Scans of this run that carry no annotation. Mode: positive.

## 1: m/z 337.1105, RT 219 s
124.085, 14
125.073, 8
125.090, 8
126.078, 8
145.049, 5
151.114, 6
154.069, 9
177.015, 5
178.075, 5
178.128, 7
192.139, 9
198.944, 6
198.998, 6
213.056, 7
214.999, 7
217.119, 7
222.101, 6
224.206, 6
230.099, 6
243.021, 5
251.083, 7
255.114, 6
266.995, 7
270.896, 8
277.997, 7
291.161, 8
292.098, 11
302.892, 7
313.916, 9
315.379, 11
324.143, 18
325.141, 14
331.225, 6
335.183, 11
335.226, 6
337.106, 100

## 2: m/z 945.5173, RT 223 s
141.024, 29
145.056, 7
145.105, 5
159.035, 25
163.066, 12
163.159, 5
173.137, 11
175.152, 16
177.168, 7
193.162, 7
201.167, 8
203.182, 5
205.164, 7
215.193, 5
219.173, 6
233.194, 7
245.187, 7
263.201, 8
339.094, 6
381.319, 18
382.318, 9
409.350, 11
421.349, 60
422.350, 13
423.362, 5
439.358, 100
440.360, 23
457.366, 12
458.369, 8
571.407, 17
597.377, 8
615.390, 14
616.400, 5
766.438, 6
783.452, 6
945.505, 45

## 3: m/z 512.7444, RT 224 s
147.120, 6
159.000, 9
191.170, 5
198.020, 6
211.158, 6
219.020, 5
220.211, 7
222.762, 6
237.029, 10
245.194, 11
261.028, 10
279.044, 39
297.092, 6
306.048, 8
311.856, 6
319.923, 6
321.048, 5
334.986, 5
335.032, 18
347.061, 6
369.141, 6
377.037, 8
395.052, 7
414.976, 5
425.093, 6
433.213, 6
461.771, 6
492.226, 6
500.720, 8
501.235, 100
501.297, 9
501.736, 84
502.241, 16
502.744, 8
503.243, 10
512.740, 10

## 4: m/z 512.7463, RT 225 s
86.105, 10
128.960, 10
135.123, 8
142.033, 10
146.122, 9
155.020, 9
171.003, 21
189.158, 9
207.021, 9
219.136, 9
233.094, 9
249.949, 9
252.929, 9
255.030, 10
271.062, 10
273.055, 9
279.045, 17
294.307, 10
300.048, 9
313.021, 8
319.209, 9
335.028, 40
348.949, 8
354.246, 9
371.151, 8
443.000, 10
444.673, 9
455.904, 10
479.047, 11
491.962, 11
495.184, 10
500.221, 15
501.238, 100
501.738, 50
502.235, 14
503.712, 10

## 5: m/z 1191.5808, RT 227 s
109.033, 17
127.046, 9
139.044, 8
145.059, 14
159.034, 10
169.053, 12
175.151, 9
177.044, 8
187.066, 39
187.150, 8
229.078, 18
230.071, 8
247.085, 100
248.083, 17
249.087, 8
313.260, 8
379.116, 10
421.349, 19
423.355, 8
436.029, 8
439.348, 9
458.333, 9
458.378, 9
554.613, 9
565.082, 10
597.390, 10
635.033, 10
696.741, 8
781.211, 7
783.213, 7
849.545, 9
883.030, 9
905.552, 7
1131.955, 8
1159.554, 8
1191.580, 23

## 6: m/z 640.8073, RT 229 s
109.034, 20
109.109, 13
127.042, 12
141.023, 43
144.051, 11
145.110, 15
162.062, 55
163.155, 13
190.054, 59
193.152, 11
208.068, 36
229.092, 13
263.978, 11
305.150, 11
310.098, 19
316.086, 26
334.092, 100
339.091, 11
352.105, 73
365.325, 11
393.149, 11
404.154, 11
423.362, 46
428.812, 11
441.377, 33
471.223, 11
490.209, 11
536.522, 14
565.178, 11
604.000, 13
618.413, 12
619.615, 14
620.871, 12
622.764, 12
636.421, 12
638.294, 12

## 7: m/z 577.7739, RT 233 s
115.058, 8
136.125, 8
149.139, 10
163.153, 9
171.007, 11
175.155, 13
189.164, 10
203.029, 10
219.025, 14
237.034, 10
261.038, 7
279.039, 17
281.205, 8
322.936, 7
329.853, 7
379.146, 9
402.852, 7
404.968, 7
415.133, 7
423.360, 7
425.099, 26
481.096, 24
482.088, 14
499.091, 8
522.974, 8
535.107, 13
541.099, 11
542.240, 8
555.791, 8
566.223, 7
566.276, 100
566.697, 13
566.775, 62
567.265, 23
567.755, 10
577.777, 16

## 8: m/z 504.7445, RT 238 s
87.065, 5
109.108, 10
123.123, 9
134.934, 5
143.011, 5
159.002, 17
163.152, 6
170.982, 6
170.998, 5
189.015, 5
189.167, 5
190.172, 5
201.166, 6
207.037, 11
231.015, 6
261.029, 20
266.046, 5
273.062, 6
279.042, 41
280.056, 6
285.038, 7
327.032, 6
335.033, 41
406.172, 5
413.066, 16
416.002, 8
425.404, 5
484.243, 11
488.310, 5
493.165, 7
493.237, 100
493.744, 55
494.239, 9
494.755, 11
495.229, 6
504.741, 9

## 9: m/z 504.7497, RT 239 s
119.091, 10
131.095, 9
135.121, 10
147.127, 12
151.154, 11
169.030, 11
180.021, 11
185.015, 9
187.157, 9
189.022, 11
203.187, 17
233.154, 8
242.155, 8
279.044, 36
297.058, 8
318.739, 10
331.982, 10
335.029, 29
337.041, 8
355.274, 15
370.197, 13
376.983, 9
392.788, 12
418.031, 9
427.069, 10
428.170, 11
433.008, 9
456.970, 8
473.739, 11
481.245, 10
482.267, 9
493.240, 100
493.320, 15
493.742, 70
494.246, 11
494.739, 29

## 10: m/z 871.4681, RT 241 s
109.106, 11
135.123, 11
141.023, 20
147.120, 13
149.139, 11
159.124, 9
163.064, 11
163.154, 13
183.126, 10
190.060, 9
231.176, 11
243.180, 13
247.990, 8
293.237, 8
339.102, 8
372.938, 8
419.334, 22
420.333, 12
423.076, 11
437.339, 82
438.342, 28
439.326, 19
455.355, 22
467.358, 15
479.357, 12
485.384, 9
497.364, 80
498.366, 22
499.367, 13
515.370, 65
516.375, 16
533.389, 10
560.061, 9
709.406, 11
731.782, 10
871.459, 100

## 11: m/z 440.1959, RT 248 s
94.954, 6
109.107, 5
117.995, 5
140.990, 5
150.070, 7
170.110, 6
177.060, 100
178.041, 8
178.069, 11
181.094, 6
196.122, 5
248.039, 5
256.104, 8
256.164, 5
263.194, 5
265.169, 6
272.160, 6
278.068, 5
287.051, 5
308.072, 5
311.117, 5
333.100, 6
333.901, 5
334.006, 7
346.020, 5
351.096, 14
355.090, 6
362.903, 5
376.669, 5
388.358, 6
398.185, 5
406.898, 5
415.116, 5
416.812, 5
421.015, 5
437.324, 5

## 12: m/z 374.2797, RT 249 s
105.076, 6
107.092, 8
119.092, 12
121.108, 7
133.107, 21
135.122, 5
145.107, 14
147.121, 17
157.107, 4
159.125, 10
161.139, 7
169.106, 9
171.118, 5
187.150, 12
189.166, 8
196.131, 7
197.135, 7
199.156, 6
200.156, 4
201.170, 5
207.148, 4
211.150, 23
213.167, 8
229.163, 13
233.169, 4
245.159, 5
247.172, 35
248.175, 6
259.170, 7
261.187, 8
337.223, 5
337.256, 24
338.259, 12
355.265, 100
356.268, 25
374.280, 56

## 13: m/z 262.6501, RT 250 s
107.093, 17
129.077, 6
136.059, 9
145.106, 12
147.119, 6
151.013, 7
177.074, 10
177.156, 7
183.082, 6
185.132, 8
196.103, 22
197.111, 7
197.136, 6
198.147, 8
199.069, 9
203.103, 9
206.032, 9
206.121, 18
207.118, 7
211.098, 7
211.150, 6
215.052, 11
215.134, 12
221.140, 8
224.130, 100
233.133, 18
242.139, 21
251.048, 6
251.093, 7
253.867, 7
254.145, 8
257.037, 8
261.078, 10
261.116, 6

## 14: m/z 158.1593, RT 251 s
74.938, 2
85.930, 3
90.956, 2
102.099, 14
103.101, 2
114.977, 2
115.978, 2
117.946, 2
125.010, 2
135.960, 2
146.969, 2
158.159, 100

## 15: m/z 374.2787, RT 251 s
81.080, 17
101.067, 19
109.109, 15
119.092, 23
133.105, 22
137.008, 13
145.104, 28
146.112, 20
159.122, 15
172.137, 17
173.138, 33
180.118, 16
183.125, 16
199.153, 16
211.080, 17
211.153, 26
224.163, 16
227.143, 22
229.165, 31
235.171, 16
236.174, 16
241.199, 13
245.160, 31
247.171, 73
254.200, 22
285.218, 15
303.248, 14
316.098, 15
319.243, 27
331.223, 13
337.258, 28
355.140, 13
355.201, 19
355.266, 100
363.242, 15
374.277, 94

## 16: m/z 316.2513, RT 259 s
85.036, 31
97.997, 6
105.038, 5
123.124, 6
127.063, 7
144.111, 7
149.070, 7
150.069, 8
151.147, 7
154.926, 6
175.103, 5
181.063, 10
195.120, 7
196.136, 10
199.028, 11
213.979, 11
224.950, 8
236.909, 5
245.068, 9
247.067, 5
249.954, 8
251.981, 6
254.200, 11
257.154, 7
257.180, 8
259.940, 8
267.979, 5
269.927, 12
277.149, 11
287.244, 5
296.118, 9
298.107, 8
311.935, 5
316.254, 100

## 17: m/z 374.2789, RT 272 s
133.106, 4
145.107, 6
159.122, 5
173.138, 4
185.135, 4
199.153, 6
213.167, 7
227.146, 3
227.182, 4
239.183, 10
245.157, 7
254.207, 7
273.187, 5
337.254, 6
355.265, 100
356.269, 29
357.272, 4
374.279, 10

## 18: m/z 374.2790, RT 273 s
145.107, 4
159.122, 5
185.138, 3
199.151, 5
213.167, 7
227.183, 4
239.182, 10
245.157, 8
254.205, 5
273.190, 4
319.246, 4
337.256, 4
355.265, 100
356.267, 27
357.273, 3
374.279, 9

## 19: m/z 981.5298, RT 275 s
183.151, 12
185.096, 17
199.140, 10
203.064, 14
220.976, 11
245.068, 10
269.032, 10
347.100, 41
349.116, 12
381.311, 10
381.999, 10
407.120, 19
430.182, 12
431.112, 24
435.113, 13
443.030, 11
461.131, 21
462.079, 10
464.115, 13
523.122, 100
524.132, 28
541.125, 10
588.121, 10
588.315, 12
622.196, 13
742.408, 11
769.495, 10
805.470, 21
807.272, 11
825.819, 10
828.379, 19
835.460, 13
890.363, 11
890.810, 17
922.804, 10
944.860, 17

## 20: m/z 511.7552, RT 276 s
201.010, 3
219.020, 4
261.033, 3
279.044, 14
280.059, 4
293.025, 4
335.032, 5
425.097, 7
481.086, 13
491.244, 7
491.744, 6
500.248, 100
500.751, 56
501.250, 16
501.761, 4
502.248, 3
511.755, 5

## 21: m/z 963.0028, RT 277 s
85.036, 20
129.060, 21
147.069, 21
175.152, 8
219.020, 7
261.029, 6
279.041, 11
281.064, 7
331.103, 43
335.029, 9
361.070, 7
377.039, 6
395.053, 6
415.123, 13
423.361, 13
424.373, 8
427.125, 17
441.376, 12
445.130, 31
446.138, 8
481.087, 11
491.244, 7
500.250, 13
500.752, 7
507.132, 100
508.135, 18
525.142, 11
541.110, 9
733.315, 11
733.817, 9
835.416, 7
853.426, 10
854.436, 9
889.473, 10
889.974, 9
963.007, 76

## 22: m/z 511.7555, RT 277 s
85.037, 3
237.029, 3
261.036, 3
279.041, 9
280.069, 3
335.032, 4
481.088, 12
491.246, 8
491.743, 5
500.248, 100
500.750, 52
501.253, 15
502.245, 3
511.754, 10

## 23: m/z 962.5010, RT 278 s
85.036, 16
109.108, 7
129.059, 26
147.070, 11
185.045, 7
219.026, 8
299.078, 8
331.102, 41
349.115, 7
361.076, 8
395.057, 7
415.118, 18
423.363, 16
427.124, 22
441.378, 13
445.135, 42
481.105, 8
481.362, 6
489.124, 11
491.244, 7
500.249, 7
507.132, 100
508.132, 7
509.139, 10
523.096, 9
525.146, 15
541.107, 7
587.366, 7
599.396, 9
636.378, 6
657.400, 9
691.363, 7
835.400, 7
853.435, 8
889.436, 7
962.505, 55

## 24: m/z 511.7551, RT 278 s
85.036, 3
95.091, 3
171.001, 4
185.013, 4
203.024, 5
219.022, 3
237.032, 4
245.032, 4
261.030, 3
279.040, 20
280.060, 6
335.027, 6
425.094, 9
481.086, 15
482.096, 4
491.244, 9
491.741, 4
499.102, 3
500.247, 100
500.749, 58
501.250, 18
501.751, 5
511.757, 7

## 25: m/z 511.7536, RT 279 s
133.108, 3
142.028, 3
171.005, 4
175.151, 5
177.172, 5
180.026, 4
185.019, 5
203.023, 4
203.183, 3
207.036, 5
219.022, 5
279.041, 16
280.061, 5
293.023, 6
335.025, 4
425.097, 9
481.086, 20
482.090, 7
483.099, 4
491.244, 11
491.732, 5
492.243, 4
500.246, 100
500.698, 4
500.749, 53
501.252, 20
501.757, 11
511.759, 7

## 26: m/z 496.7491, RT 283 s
83.056, 4
109.106, 4
119.092, 3
121.109, 6
135.123, 7
163.062, 5
163.156, 4
171.000, 5
174.020, 4
177.167, 4
189.014, 6
201.012, 6
203.179, 4
249.027, 8
265.058, 4
305.020, 12
323.026, 5
409.068, 4
412.226, 4
418.181, 3
451.079, 16
476.236, 19
476.748, 7
477.236, 6
485.242, 100
485.742, 85
486.202, 3
486.243, 21
487.237, 4
496.755, 3

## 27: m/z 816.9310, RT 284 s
91.045, 5
149.141, 8
177.171, 5
185.009, 5
185.050, 5
191.053, 4
217.035, 6
221.195, 5
247.073, 4
256.137, 5
269.065, 12
270.064, 7
271.087, 5
279.045, 10
281.064, 12
289.027, 5
299.075, 23
315.281, 4
319.037, 5
335.031, 15
343.066, 29
344.067, 8
361.077, 100
362.077, 16
379.086, 22
395.049, 14
413.060, 5
418.207, 7
423.361, 6
427.216, 11
427.723, 8
578.254, 5
587.259, 9
588.759, 5
645.350, 4
735.408, 13

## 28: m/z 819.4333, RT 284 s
119.015, 4
135.123, 4
185.049, 5
203.058, 5
203.182, 4
269.065, 23
270.058, 7
281.069, 10
299.078, 25
333.071, 4
335.035, 9
337.040, 4
343.065, 41
344.082, 5
361.075, 100
362.082, 7
377.036, 4
379.095, 10
395.046, 8
413.063, 4
418.215, 6
419.486, 3
423.359, 5
427.223, 16
427.717, 6
481.366, 6
497.257, 3
587.257, 9
587.754, 9
647.898, 5
657.375, 6
699.138, 4
735.417, 6
816.438, 22
816.947, 24
817.444, 11

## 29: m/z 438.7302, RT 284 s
135.124, 4
163.151, 5
187.154, 3
189.015, 6
207.039, 9
219.025, 7
237.038, 3
261.032, 10
279.039, 21
335.031, 27
336.036, 8
353.044, 6
418.215, 7
423.359, 3
427.219, 100
427.721, 40
428.224, 14
438.725, 8

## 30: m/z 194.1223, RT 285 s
93.073, 6
135.049, 18
140.961, 7
145.026, 7
151.052, 10
170.977, 8
176.075, 6
177.106, 8
183.098, 7
194.120, 100

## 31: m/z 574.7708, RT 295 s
121.105, 4
123.114, 5
124.996, 4
127.045, 27
143.010, 4
170.996, 4
173.139, 5
185.018, 6
189.012, 7
189.169, 4
195.002, 4
201.018, 4
203.188, 7
219.021, 9
231.023, 6
237.031, 10
271.064, 4
279.037, 20
305.058, 6
335.069, 4
347.066, 5
425.094, 10
481.085, 46
482.087, 6
499.092, 7
554.261, 8
554.770, 7
555.271, 5
563.264, 100
563.764, 49
564.192, 5
564.268, 24
564.766, 13
565.254, 4
565.775, 5
574.765, 12

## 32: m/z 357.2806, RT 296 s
85.037, 6
95.091, 7
99.992, 5
107.092, 6
108.095, 8
115.082, 13
121.107, 10
133.106, 5
135.124, 6
147.121, 16
161.139, 26
162.025, 5
165.058, 6
169.104, 6
175.151, 12
177.172, 6
179.088, 7
187.152, 6
189.132, 7
195.140, 10
197.133, 6
204.182, 8
207.033, 7
212.156, 6
215.186, 5
216.187, 5
217.199, 12
221.164, 23
224.074, 6
235.164, 6
247.169, 26
268.016, 5
304.193, 6
333.827, 6
340.270, 8
357.282, 100

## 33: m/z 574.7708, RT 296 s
122.113, 8
127.044, 17
133.104, 6
135.121, 5
140.998, 3
159.005, 4
159.120, 3
161.135, 7
163.160, 5
177.168, 4
189.009, 5
203.029, 5
203.185, 5
204.198, 3
207.030, 7
219.025, 5
279.040, 10
305.054, 4
383.092, 8
425.097, 7
480.046, 3
481.093, 27
482.094, 5
483.091, 5
522.115, 3
554.254, 9
554.493, 7
554.775, 4
555.249, 4
563.265, 100
563.769, 56
564.198, 5
564.263, 20
564.769, 7
565.263, 8
574.773, 8

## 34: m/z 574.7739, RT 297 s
120.086, 6
127.046, 29
134.117, 5
147.121, 5
159.002, 11
159.119, 9
189.011, 5
203.027, 15
219.024, 8
261.041, 6
279.044, 13
303.042, 13
353.409, 6
363.029, 6
405.324, 6
425.094, 7
443.114, 5
450.263, 6
478.121, 7
481.089, 35
482.087, 11
500.249, 6
506.519, 7
541.109, 6
554.184, 6
554.257, 8
554.762, 8
555.254, 10
563.260, 100
563.595, 10
563.764, 78
564.261, 23
564.762, 15
564.890, 6
571.272, 6
573.116, 6

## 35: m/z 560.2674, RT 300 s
85.031, 6
107.085, 5
119.093, 5
127.044, 12
135.122, 6
140.072, 5
145.056, 5
147.125, 6
161.121, 6
171.000, 11
189.013, 5
189.165, 6
190.014, 8
200.146, 6
203.023, 6
203.193, 7
249.030, 8
267.039, 6
295.242, 5
305.018, 21
323.027, 10
352.687, 5
377.077, 5
405.348, 5
409.063, 8
451.076, 38
453.088, 6
455.061, 7
539.245, 18
539.750, 11
548.255, 100
548.760, 28
549.262, 35
549.761, 17
550.265, 7
560.266, 11

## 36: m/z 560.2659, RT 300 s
85.035, 8
95.091, 6
107.095, 7
110.983, 8
127.044, 26
145.057, 10
163.150, 11
173.137, 7
241.051, 7
249.031, 10
285.023, 6
294.957, 6
299.250, 7
305.020, 17
306.025, 7
317.059, 8
321.134, 7
323.038, 6
451.076, 35
452.075, 12
469.097, 7
476.248, 7
485.237, 8
495.299, 7
527.721, 6
539.252, 10
539.777, 8
540.255, 9
540.507, 6
548.156, 8
548.259, 100
548.760, 97
549.260, 40
549.302, 8
549.757, 9
550.300, 6

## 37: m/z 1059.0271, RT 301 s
116.076, 17
119.080, 18
189.172, 29
255.029, 21
259.045, 17
269.064, 51
299.071, 21
301.091, 89
382.354, 21
385.116, 20
405.339, 34
419.090, 21
422.046, 22
460.119, 29
476.957, 22
477.068, 35
477.124, 100
478.141, 24
508.260, 18
594.660, 22
596.280, 25
607.401, 18
623.864, 18
643.138, 19
645.520, 18
649.831, 17
691.373, 19
750.457, 32
785.906, 27
825.140, 29
842.456, 17
850.135, 20
915.021, 27
968.538, 17
993.496, 17
996.487, 18

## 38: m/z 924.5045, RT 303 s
91.050, 12
127.043, 20
141.024, 17
142.029, 10
145.055, 60
147.060, 12
159.034, 11
163.067, 23
163.155, 26
175.156, 10
177.170, 9
189.175, 12
201.168, 20
203.180, 12
204.877, 9
217.197, 20
226.969, 10
227.182, 10
243.218, 9
313.259, 13
339.091, 9
365.305, 12
405.350, 24
406.366, 9
423.363, 100
424.364, 40
441.376, 10
528.956, 9
567.407, 65
568.414, 16
568.447, 12
620.664, 9
725.428, 12
761.448, 13
922.021, 21
924.512, 24

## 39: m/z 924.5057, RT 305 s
99.051, 8
127.047, 26
141.022, 14
145.056, 55
149.142, 8
159.033, 10
163.064, 12
173.136, 8
175.150, 10
177.169, 8
189.168, 7
193.162, 7
203.185, 17
204.189, 7
217.200, 22
365.306, 8
405.352, 33
423.284, 7
423.363, 94
424.368, 43
425.367, 16
441.372, 7
549.388, 8
550.393, 8
567.347, 9
567.408, 100
568.407, 17
569.411, 7
581.380, 9
585.427, 13
599.393, 10
600.386, 7
725.427, 7
743.428, 22
922.003, 21
924.492, 24

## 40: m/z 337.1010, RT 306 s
80.954, 33
121.039, 42
154.081, 33
177.087, 45
193.199, 32
206.127, 33
207.109, 33
208.952, 32
211.850, 47
219.057, 33
229.097, 75
241.985, 55
253.144, 35
258.882, 33
264.059, 37
268.022, 40
272.903, 50
276.924, 35
279.098, 37
280.942, 68
286.964, 52
296.964, 47
297.180, 35
297.879, 40
308.897, 48
310.911, 42
312.113, 47
317.210, 30
323.028, 53
326.137, 100
326.384, 37
329.982, 42
331.218, 55
332.222, 55
335.168, 30
335.224, 82

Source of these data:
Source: Homo sapiens
Instrument: impact
Clinical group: healthy
Material: feces
Time: day 18
Method: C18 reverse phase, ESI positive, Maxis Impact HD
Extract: ethanol-water (9:1)
Project: Malawi Legume Study
MassIVE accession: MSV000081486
